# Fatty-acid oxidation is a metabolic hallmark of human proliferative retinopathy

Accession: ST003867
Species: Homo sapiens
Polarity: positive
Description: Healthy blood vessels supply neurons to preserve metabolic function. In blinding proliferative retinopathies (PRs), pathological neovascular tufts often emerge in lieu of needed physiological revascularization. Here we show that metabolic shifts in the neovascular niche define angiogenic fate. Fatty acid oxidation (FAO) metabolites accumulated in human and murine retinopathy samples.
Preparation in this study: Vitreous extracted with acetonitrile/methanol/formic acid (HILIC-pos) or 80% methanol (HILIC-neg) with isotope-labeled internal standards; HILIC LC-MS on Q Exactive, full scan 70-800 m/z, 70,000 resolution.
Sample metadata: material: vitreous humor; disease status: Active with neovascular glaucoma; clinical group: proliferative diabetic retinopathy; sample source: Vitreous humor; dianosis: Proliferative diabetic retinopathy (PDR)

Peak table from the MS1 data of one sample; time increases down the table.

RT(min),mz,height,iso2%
1.84,311.222,2.5e5,-
1.84,251.000,2.1e5,-
1.84,360.238,2.0e5,-
1.84,195.174,1.7e5,-
1.84,404.265,1.2e5,-
1.84,492.280,1.2e5,-
1.85,147.065,1.3e6,-
1.85,103.801,7.9e5,-
1.85,165.076,5.9e5,-
1.85,388.160,5.5e5,-
1.85,227.091,5.5e5,-
1.85,299.112,4.5e5,-
1.85,327.008,4.5e5,-
1.85,416.175,4.5e5,-
1.85,329.005,3.5e5,-
1.85,371.133,2.7e5,-
1.85,277.143,2.6e5,-
1.85,243.159,2.5e5,-
1.85,257.175,2.5e5,-
1.85,293.211,2.5e5,-
1.85,414.255,2.4e5,-
1.85,104.052,2.4e5,-
1.85,297.206,2.3e5,-
1.85,448.254,2.1e5,-
1.85,319.227,1.8e5,-
1.85,279.195,1.8e5,-
1.85,415.438,1.6e5,-
1.85,416.196,1.6e5,-
1.85,343.211,1.4e5,-
1.85,230.140,1.3e5,-
1.85,279.123,9.1e5,-
1.85,369.182,4.9e5,-
1.85,223.169,3.9e5,-
1.85,309.206,2.8e5,-
1.85,346.222,2.5e5,-
1.85,418.242,2.2e5,-
1.85,173.096,2.2e5,-
1.85,205.159,2.2e5,-
1.85,313.201,1.6e5,-
1.85,510.134,1.6e5,-
